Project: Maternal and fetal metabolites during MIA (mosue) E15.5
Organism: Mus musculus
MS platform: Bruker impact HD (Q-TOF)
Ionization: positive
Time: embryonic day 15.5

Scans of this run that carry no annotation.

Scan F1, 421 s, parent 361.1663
Mz=361.168 | int=999; Mz=359.165 | int=368; Mz=209.013 | int=312; Mz=229.031 | int=240; Mz=201.010 | int=236; Mz=140.986 | int=204; Mz=177.022 | int=204; Mz=179.015 | int=200; Mz=203.013 | int=180; Mz=341.151 | int=176; Mz=205.053 | int=172; Mz=151.990 | int=168; Mz=235.023 | int=160; Mz=184.983 | int=156

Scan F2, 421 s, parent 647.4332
Mz=343.192 | int=999; Mz=361.205 | int=563; Mz=344.194 | int=199; Mz=362.210 | int=103; Mz=345.200 | int=57; Mz=647.433 | int=57; Mz=229.083 | int=54; Mz=487.127 | int=52; Mz=139.011 | int=46; Mz=211.108 | int=46; Mz=366.172 | int=44; Mz=197.044 | int=42; Mz=363.203 | int=39; Mz=532.151 | int=39

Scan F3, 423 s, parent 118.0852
Mz=118.085 | int=999; Mz=117.070 | int=160; Mz=118.123 | int=83; Mz=117.958 | int=70; Mz=116.966 | int=67

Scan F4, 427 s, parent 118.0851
Mz=118.086 | int=999; Mz=76.929 | int=44

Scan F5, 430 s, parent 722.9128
Mz=264.264 | int=999; Mz=274.091 | int=996; Mz=520.507 | int=606; Mz=184.073 | int=421; Mz=292.100 | int=335; Mz=578.506 | int=225; Mz=719.541 | int=211; Mz=197.040 | int=191; Mz=121.029 | int=170; Mz=275.098 | int=156; Mz=167.032 | int=150; Mz=168.061 | int=150; Mz=539.521 | int=133; Mz=521.505 | int=130

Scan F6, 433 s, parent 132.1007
Mz=132.099 | int=999; Mz=86.097 | int=462; Mz=109.020 | int=80; Mz=78.997 | int=75; Mz=100.012 | int=75; Mz=98.021 | int=72; Mz=120.021 | int=49

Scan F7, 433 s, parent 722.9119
Mz=264.268 | int=999; Mz=292.101 | int=811; Mz=274.089 | int=753; Mz=197.045 | int=467; Mz=184.074 | int=340; Mz=578.525 | int=293; Mz=538.534 | int=232; Mz=720.515 | int=224; Mz=720.583 | int=206; Mz=520.518 | int=203; Mz=293.098 | int=199; Mz=275.097 | int=192; Mz=454.141 | int=192; Mz=265.266 | int=177

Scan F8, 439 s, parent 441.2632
Mz=441.260 | int=999; Mz=245.132 | int=122; Mz=381.215 | int=110; Mz=388.926 | int=110; Mz=384.331 | int=102; Mz=184.877 | int=86; Mz=420.263 | int=86; Mz=439.131 | int=86; Mz=230.864 | int=77; Mz=365.321 | int=73; Mz=91.054 | int=69; Mz=135.118 | int=69; Mz=209.156 | int=69; Mz=398.997 | int=69

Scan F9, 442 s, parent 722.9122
Mz=274.090 | int=999; Mz=292.101 | int=924; Mz=184.074 | int=524; Mz=264.268 | int=453; Mz=578.521 | int=409; Mz=520.507 | int=387; Mz=719.543 | int=216; Mz=720.554 | int=207; Mz=275.100 | int=185; Mz=579.517 | int=176; Mz=282.277 | int=169; Mz=539.524 | int=163; Mz=538.512 | int=156; Mz=197.043 | int=130

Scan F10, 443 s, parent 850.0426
Mz=808.008 | int=999; Mz=850.045 | int=519; Mz=770.094 | int=205; Mz=543.948 | int=201; Mz=245.933 | int=190; Mz=675.971 | int=190; Mz=243.950 | int=159; Mz=651.531 | int=159; Mz=808.999 | int=151; Mz=593.062 | int=128; Mz=834.312 | int=128; Mz=728.879 | int=124; Mz=173.132 | int=116; Mz=228.015 | int=116

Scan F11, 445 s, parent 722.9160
Mz=274.089 | int=999; Mz=184.070 | int=718; Mz=264.271 | int=541; Mz=292.101 | int=520; Mz=578.524 | int=424; Mz=520.507 | int=325; Mz=197.047 | int=247; Mz=265.273 | int=242; Mz=275.098 | int=195; Mz=719.529 | int=180; Mz=167.035 | int=161; Mz=720.561 | int=140; Mz=138.057 | int=130; Mz=282.279 | int=127

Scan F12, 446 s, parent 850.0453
Mz=807.996 | int=999; Mz=850.045 | int=407; Mz=808.048 | int=150; Mz=204.090 | int=125; Mz=410.687 | int=125; Mz=848.443 | int=122; Mz=523.971 | int=108; Mz=498.364 | int=97; Mz=548.528 | int=97; Mz=694.984 | int=97; Mz=102.090 | int=94; Mz=208.922 | int=94; Mz=840.945 | int=94; Mz=411.938 | int=90

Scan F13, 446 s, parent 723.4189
Mz=274.091 | int=999; Mz=264.268 | int=948; Mz=292.105 | int=948; Mz=197.043 | int=426; Mz=520.509 | int=346; Mz=282.281 | int=339; Mz=521.516 | int=307; Mz=538.517 | int=289; Mz=578.512 | int=278; Mz=293.102 | int=274; Mz=184.072 | int=263; Mz=167.031 | int=242; Mz=179.030 | int=216; Mz=720.568 | int=184

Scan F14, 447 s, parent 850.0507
Mz=807.994 | int=999; Mz=675.977 | int=210; Mz=809.013 | int=108; Mz=323.136 | int=95; Mz=848.069 | int=87; Mz=543.962 | int=80; Mz=488.887 | int=78; Mz=451.951 | int=76; Mz=807.881 | int=74; Mz=780.557 | int=72; Mz=404.965 | int=70; Mz=808.057 | int=70; Mz=612.230 | int=66; Mz=146.981 | int=59

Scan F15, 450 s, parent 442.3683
Mz=442.369 | int=999; Mz=400.352 | int=258; Mz=133.098 | int=162; Mz=178.178 | int=92; Mz=159.114 | int=82; Mz=110.101 | int=80; Mz=86.097 | int=72; Mz=213.163 | int=68; Mz=357.899 | int=68; Mz=131.086 | int=65; Mz=398.800 | int=65; Mz=123.022 | int=63; Mz=266.258 | int=63; Mz=274.129 | int=60

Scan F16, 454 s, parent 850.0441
Mz=808.002 | int=999; Mz=850.045 | int=369; Mz=809.002 | int=230; Mz=356.215 | int=69; Mz=675.978 | int=69; Mz=188.080 | int=65; Mz=283.981 | int=65; Mz=520.492 | int=61; Mz=622.720 | int=61; Mz=846.486 | int=61; Mz=115.967 | int=54; Mz=524.187 | int=54; Mz=656.014 | int=54; Mz=205.088 | int=52

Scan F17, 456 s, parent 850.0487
Mz=808.000 | int=999; Mz=850.042 | int=216; Mz=809.003 | int=143; Mz=388.991 | int=85; Mz=776.861 | int=75; Mz=277.831 | int=64; Mz=675.988 | int=62; Mz=305.982 | int=60; Mz=684.956 | int=56; Mz=722.207 | int=56; Mz=279.024 | int=53; Mz=479.095 | int=53; Mz=807.385 | int=53; Mz=259.131 | int=51

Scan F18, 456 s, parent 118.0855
Mz=118.085 | int=999; Mz=76.934 | int=115

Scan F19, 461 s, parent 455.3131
Mz=455.312 | int=999; Mz=313.205 | int=118; Mz=412.184 | int=108; Mz=255.240 | int=102; Mz=413.313 | int=94; Mz=417.244 | int=83; Mz=452.315 | int=83; Mz=169.043 | int=75; Mz=186.982 | int=73; Mz=396.139 | int=70; Mz=434.197 | int=67; Mz=453.182 | int=67; Mz=156.987 | int=65; Mz=162.012 | int=65

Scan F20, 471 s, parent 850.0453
Mz=807.987 | int=999; Mz=850.041 | int=329; Mz=431.947 | int=266; Mz=675.988 | int=249; Mz=369.788 | int=218; Mz=451.952 | int=186; Mz=265.991 | int=182; Mz=274.021 | int=146; Mz=606.635 | int=142; Mz=605.542 | int=133; Mz=628.407 | int=129; Mz=413.144 | int=120; Mz=479.341 | int=120; Mz=553.761 | int=120

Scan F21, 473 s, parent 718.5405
Mz=577.521 | int=999; Mz=184.072 | int=570; Mz=718.542 | int=515; Mz=578.528 | int=224; Mz=264.265 | int=152; Mz=274.092 | int=125; Mz=520.511 | int=112; Mz=716.571 | int=104; Mz=121.025 | int=100; Mz=252.262 | int=75; Mz=292.105 | int=60; Mz=442.229 | int=58; Mz=123.118 | int=55; Mz=129.020 | int=55

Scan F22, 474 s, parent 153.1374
Mz=153.138 | int=999; Mz=147.004 | int=115; Mz=148.977 | int=94; Mz=142.967 | int=55

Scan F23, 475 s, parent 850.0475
Mz=808.008 | int=999; Mz=850.049 | int=403; Mz=808.995 | int=241; Mz=655.984 | int=102; Mz=305.980 | int=100; Mz=319.931 | int=95; Mz=465.136 | int=77; Mz=525.700 | int=77; Mz=678.934 | int=77; Mz=353.136 | int=73; Mz=239.001 | int=71; Mz=451.961 | int=71; Mz=675.979 | int=66; Mz=184.889 | int=64

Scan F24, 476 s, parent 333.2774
Mz=333.280 | int=999; Mz=315.262 | int=186; Mz=251.189 | int=129; Mz=133.099 | int=117; Mz=163.146 | int=117; Mz=189.125 | int=113; Mz=292.678 | int=113; Mz=314.085 | int=113; Mz=122.104 | int=109; Mz=137.131 | int=101; Mz=198.070 | int=101; Mz=199.147 | int=101; Mz=181.121 | int=97; Mz=308.783 | int=97

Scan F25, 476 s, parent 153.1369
Mz=153.137 | int=999; Mz=86.055 | int=138; Mz=140.023 | int=104; Mz=126.964 | int=55; Mz=140.165 | int=49

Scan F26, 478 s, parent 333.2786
Mz=333.280 | int=999; Mz=81.068 | int=139; Mz=95.083 | int=131; Mz=314.087 | int=116; Mz=235.166 | int=104; Mz=121.101 | int=102; Mz=163.110 | int=96; Mz=189.161 | int=86; Mz=315.267 | int=86; Mz=163.148 | int=82; Mz=263.201 | int=80; Mz=221.151 | int=78; Mz=113.134 | int=69; Mz=125.058 | int=67

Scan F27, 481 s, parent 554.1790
Mz=371.096 | int=999; Mz=223.064 | int=611; Mz=225.043 | int=463; Mz=299.062 | int=463; Mz=355.069 | int=287; Mz=372.100 | int=246; Mz=297.081 | int=228; Mz=224.060 | int=201; Mz=536.993 | int=193; Mz=300.064 | int=179; Mz=371.052 | int=169; Mz=356.074 | int=150; Mz=281.053 | int=142; Mz=301.066 | int=142

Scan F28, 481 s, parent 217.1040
Mz=217.104 | int=999; Mz=92.003 | int=108; Mz=100.075 | int=72; Mz=151.947 | int=66; Mz=177.002 | int=64; Mz=133.918 | int=61; Mz=174.957 | int=50; Mz=136.022 | int=33

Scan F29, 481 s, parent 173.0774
Mz=173.076 | int=999; Mz=155.973 | int=139; Mz=167.953 | int=77; Mz=113.022 | int=65; Mz=151.944 | int=62; Mz=160.945 | int=62; Mz=117.956 | int=53; Mz=153.944 | int=47; Mz=157.969 | int=36

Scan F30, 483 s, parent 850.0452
Mz=808.003 | int=999; Mz=850.046 | int=245; Mz=305.981 | int=131; Mz=822.496 | int=101; Mz=212.988 | int=95; Mz=563.973 | int=88; Mz=366.071 | int=84; Mz=682.319 | int=77; Mz=721.284 | int=75; Mz=519.283 | int=73; Mz=675.986 | int=73; Mz=523.952 | int=69; Mz=271.928 | int=64; Mz=283.996 | int=64

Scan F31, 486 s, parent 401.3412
Mz=401.343 | int=999; Mz=383.333 | int=435; Mz=175.113 | int=94; Mz=384.335 | int=88; Mz=133.102 | int=86; Mz=163.110 | int=78; Mz=157.099 | int=76; Mz=201.162 | int=75; Mz=365.334 | int=75; Mz=399.212 | int=72; Mz=202.168 | int=64; Mz=215.820 | int=64; Mz=181.101 | int=54; Mz=121.097 | int=53

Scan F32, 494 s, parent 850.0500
Mz=807.999 | int=999; Mz=850.049 | int=378; Mz=809.006 | int=309; Mz=563.976 | int=244; Mz=709.344 | int=184; Mz=818.511 | int=184; Mz=111.024 | int=175; Mz=299.921 | int=161; Mz=353.930 | int=157; Mz=690.685 | int=157; Mz=833.445 | int=152; Mz=305.957 | int=147; Mz=305.981 | int=143; Mz=609.369 | int=138

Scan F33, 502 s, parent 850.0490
Mz=808.000 | int=999; Mz=850.041 | int=357; Mz=305.973 | int=166; Mz=364.312 | int=131; Mz=411.883 | int=104; Mz=411.935 | int=104; Mz=184.069 | int=92; Mz=346.008 | int=89; Mz=675.978 | int=89; Mz=271.926 | int=86; Mz=538.288 | int=86; Mz=832.469 | int=86; Mz=149.130 | int=83; Mz=792.874 | int=77

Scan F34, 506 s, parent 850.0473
Mz=808.004 | int=999; Mz=809.003 | int=300; Mz=809.999 | int=234; Mz=850.045 | int=199; Mz=193.091 | int=155; Mz=319.934 | int=136; Mz=184.075 | int=98; Mz=658.091 | int=98; Mz=651.538 | int=95; Mz=317.939 | int=93; Mz=835.515 | int=93; Mz=826.457 | int=87; Mz=187.146 | int=82; Mz=299.925 | int=82

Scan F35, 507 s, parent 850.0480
Mz=808.003 | int=999; Mz=809.004 | int=405; Mz=850.043 | int=320; Mz=184.077 | int=232; Mz=212.915 | int=211; Mz=451.965 | int=207; Mz=544.964 | int=190; Mz=638.835 | int=164; Mz=293.982 | int=156; Mz=350.141 | int=135; Mz=675.987 | int=126; Mz=756.406 | int=126; Mz=847.562 | int=118; Mz=168.030 | int=110

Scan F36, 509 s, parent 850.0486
Mz=808.005 | int=999; Mz=675.979 | int=179; Mz=339.937 | int=142; Mz=184.069 | int=137; Mz=655.971 | int=112; Mz=186.081 | int=109; Mz=678.280 | int=109; Mz=266.900 | int=103; Mz=305.976 | int=103; Mz=809.021 | int=100; Mz=245.934 | int=98; Mz=228.914 | int=92; Mz=807.501 | int=87; Mz=555.397 | int=84

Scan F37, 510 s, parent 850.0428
Mz=808.000 | int=999; Mz=850.049 | int=532; Mz=809.006 | int=285; Mz=351.282 | int=171; Mz=245.934 | int=163; Mz=675.924 | int=133; Mz=635.958 | int=129; Mz=464.299 | int=125; Mz=189.006 | int=122; Mz=305.980 | int=122; Mz=351.038 | int=122; Mz=164.003 | int=118; Mz=184.080 | int=106; Mz=284.805 | int=106

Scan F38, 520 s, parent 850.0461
Mz=808.003 | int=999; Mz=850.056 | int=195; Mz=809.003 | int=169; Mz=184.068 | int=156; Mz=174.916 | int=83; Mz=285.922 | int=77; Mz=808.068 | int=77; Mz=439.997 | int=75; Mz=162.045 | int=72; Mz=372.955 | int=68; Mz=565.939 | int=66; Mz=387.741 | int=64; Mz=673.528 | int=64; Mz=118.970 | int=61

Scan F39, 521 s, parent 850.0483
Mz=808.003 | int=999; Mz=850.058 | int=340; Mz=809.009 | int=204; Mz=651.525 | int=136; Mz=451.961 | int=122; Mz=328.965 | int=113; Mz=305.983 | int=108; Mz=565.961 | int=108; Mz=245.935 | int=105; Mz=184.072 | int=102; Mz=679.095 | int=102; Mz=269.223 | int=96; Mz=533.966 | int=96; Mz=414.872 | int=91

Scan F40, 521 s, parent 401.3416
Mz=401.336 | int=999; Mz=125.061 | int=135; Mz=361.207 | int=132; Mz=376.863 | int=111; Mz=365.319 | int=108; Mz=386.282 | int=105; Mz=81.067 | int=98; Mz=385.324 | int=86; Mz=117.070 | int=80; Mz=131.083 | int=77; Mz=280.974 | int=77; Mz=115.074 | int=74; Mz=169.913 | int=68; Mz=368.831 | int=68

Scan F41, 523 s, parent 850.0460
Mz=808.002 | int=999; Mz=850.043 | int=457; Mz=283.999 | int=223; Mz=809.000 | int=166; Mz=184.070 | int=136; Mz=563.956 | int=117; Mz=591.147 | int=101; Mz=676.062 | int=90; Mz=239.008 | int=87; Mz=543.972 | int=87; Mz=468.045 | int=82; Mz=662.953 | int=71; Mz=807.816 | int=71; Mz=363.294 | int=68

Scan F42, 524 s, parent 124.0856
Mz=124.087 | int=999; Mz=90.024 | int=183; Mz=101.937 | int=86

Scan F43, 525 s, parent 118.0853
Mz=118.084 | int=999; Mz=76.930 | int=42

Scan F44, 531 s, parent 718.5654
Mz=184.072 | int=999; Mz=718.566 | int=189; Mz=577.517 | int=184; Mz=578.525 | int=73; Mz=185.076 | int=71; Mz=264.267 | int=35

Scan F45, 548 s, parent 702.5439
Mz=184.072 | int=999; Mz=702.545 | int=633; Mz=339.289 | int=441; Mz=313.273 | int=340; Mz=314.279 | int=205; Mz=561.516 | int=113; Mz=390.272 | int=112; Mz=700.492 | int=75; Mz=279.264 | int=73; Mz=124.999 | int=62; Mz=185.072 | int=61; Mz=121.100 | int=57; Mz=86.095 | int=56; Mz=261.257 | int=54

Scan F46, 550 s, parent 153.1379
Mz=153.137 | int=999; Mz=125.962 | int=144; Mz=149.951 | int=48

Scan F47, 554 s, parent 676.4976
Mz=184.073 | int=999; Mz=676.488 | int=430; Mz=313.274 | int=74; Mz=124.998 | int=68; Mz=119.988 | int=42; Mz=279.269 | int=37; Mz=125.094 | int=33; Mz=86.118 | int=32; Mz=307.142 | int=32; Mz=281.936 | int=31; Mz=500.831 | int=30; Mz=670.404 | int=29; Mz=210.187 | int=27; Mz=531.192 | int=27

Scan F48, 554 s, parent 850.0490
Mz=184.073 | int=999; Mz=807.995 | int=984; Mz=850.043 | int=671; Mz=834.504 | int=298; Mz=782.581 | int=253; Mz=756.564 | int=166; Mz=147.117 | int=143; Mz=239.237 | int=143; Mz=319.933 | int=136; Mz=803.476 | int=136; Mz=696.027 | int=132; Mz=665.530 | int=128; Mz=846.608 | int=121; Mz=723.421 | int=117

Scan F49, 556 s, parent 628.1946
Mz=371.100 | int=999; Mz=372.100 | int=452; Mz=355.068 | int=445; Mz=223.063 | int=441; Mz=299.059 | int=289; Mz=225.045 | int=229; Mz=373.098 | int=219; Mz=445.124 | int=208; Mz=446.113 | int=170; Mz=285.011 | int=161; Mz=281.051 | int=137; Mz=297.082 | int=107; Mz=298.082 | int=93; Mz=359.022 | int=92

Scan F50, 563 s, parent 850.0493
Mz=808.003 | int=999; Mz=184.075 | int=528; Mz=808.990 | int=139; Mz=651.519 | int=136; Mz=834.512 | int=133; Mz=283.995 | int=106; Mz=547.527 | int=101; Mz=359.979 | int=95; Mz=675.984 | int=93; Mz=740.746 | int=93; Mz=796.180 | int=93; Mz=848.537 | int=93; Mz=505.207 | int=90; Mz=784.534 | int=84

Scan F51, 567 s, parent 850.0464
Mz=807.996 | int=999; Mz=850.054 | int=798; Mz=184.071 | int=378; Mz=187.145 | int=226; Mz=267.995 | int=201; Mz=809.010 | int=197; Mz=723.495 | int=193; Mz=284.997 | int=189; Mz=783.571 | int=185; Mz=782.570 | int=177; Mz=283.993 | int=156; Mz=846.614 | int=156; Mz=551.496 | int=144; Mz=847.523 | int=144

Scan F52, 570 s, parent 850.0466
Mz=808.002 | int=999; Mz=184.075 | int=516; Mz=850.043 | int=203; Mz=782.583 | int=160; Mz=783.570 | int=153; Mz=835.543 | int=132; Mz=305.978 | int=128; Mz=478.323 | int=128; Mz=847.625 | int=128; Mz=81.068 | int=121; Mz=251.028 | int=121; Mz=552.555 | int=121; Mz=286.013 | int=117; Mz=431.950 | int=117

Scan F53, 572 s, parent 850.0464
Mz=808.002 | int=999; Mz=850.044 | int=595; Mz=184.070 | int=270; Mz=504.337 | int=219; Mz=675.986 | int=205; Mz=782.558 | int=128; Mz=478.321 | int=122; Mz=111.119 | int=102; Mz=389.003 | int=102; Mz=756.190 | int=102; Mz=790.008 | int=102; Mz=809.006 | int=100; Mz=834.491 | int=100; Mz=835.511 | int=97

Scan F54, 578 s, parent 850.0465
Mz=808.004 | int=999; Mz=184.074 | int=491; Mz=850.041 | int=335; Mz=305.978 | int=325; Mz=834.503 | int=261; Mz=649.514 | int=254; Mz=783.559 | int=244; Mz=551.506 | int=233; Mz=782.561 | int=205; Mz=478.331 | int=191; Mz=479.324 | int=180; Mz=788.553 | int=162; Mz=667.557 | int=155; Mz=275.967 | int=134

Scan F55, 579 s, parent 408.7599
Mz=407.224 | int=999; Mz=225.037 | int=976; Mz=212.034 | int=837; Mz=349.196 | int=837; Mz=151.006 | int=813; Mz=312.020 | int=790; Mz=141.994 | int=627; Mz=188.998 | int=581; Mz=354.188 | int=581; Mz=253.901 | int=558; Mz=332.219 | int=558; Mz=337.159 | int=558; Mz=369.178 | int=558; Mz=162.976 | int=511

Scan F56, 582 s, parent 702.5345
Mz=184.073 | int=999; Mz=339.290 | int=179; Mz=313.269 | int=149; Mz=390.277 | int=77; Mz=125.000 | int=59; Mz=340.289 | int=57; Mz=561.518 | int=54; Mz=282.281 | int=28; Mz=434.281 | int=27; Mz=322.226 | int=26; Mz=411.198 | int=26; Mz=239.241 | int=21; Mz=204.087 | int=21

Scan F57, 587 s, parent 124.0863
Mz=124.085 | int=999; Mz=78.021 | int=64; Mz=96.044 | int=55; Mz=116.078 | int=49; Mz=115.964 | int=45

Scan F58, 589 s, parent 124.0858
Mz=124.086 | int=999; Mz=115.965 | int=35

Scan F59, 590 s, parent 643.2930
Mz=643.292 | int=999; Mz=87.042 | int=102; Mz=623.326 | int=72; Mz=601.493 | int=67; Mz=640.402 | int=67; Mz=411.904 | int=61; Mz=640.910 | int=61; Mz=175.126 | int=52; Mz=101.058 | int=50; Mz=280.270 | int=50; Mz=596.358 | int=48; Mz=204.106 | int=46; Mz=137.056 | int=41; Mz=189.100 | int=37

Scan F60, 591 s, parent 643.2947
Mz=643.294 | int=999; Mz=264.272 | int=154; Mz=640.921 | int=141; Mz=641.414 | int=91; Mz=182.889 | int=89; Mz=89.060 | int=76; Mz=623.322 | int=73; Mz=133.087 | int=68; Mz=235.054 | int=57; Mz=272.215 | int=55; Mz=623.377 | int=55; Mz=266.075 | int=52; Mz=457.118 | int=44; Mz=628.588 | int=44
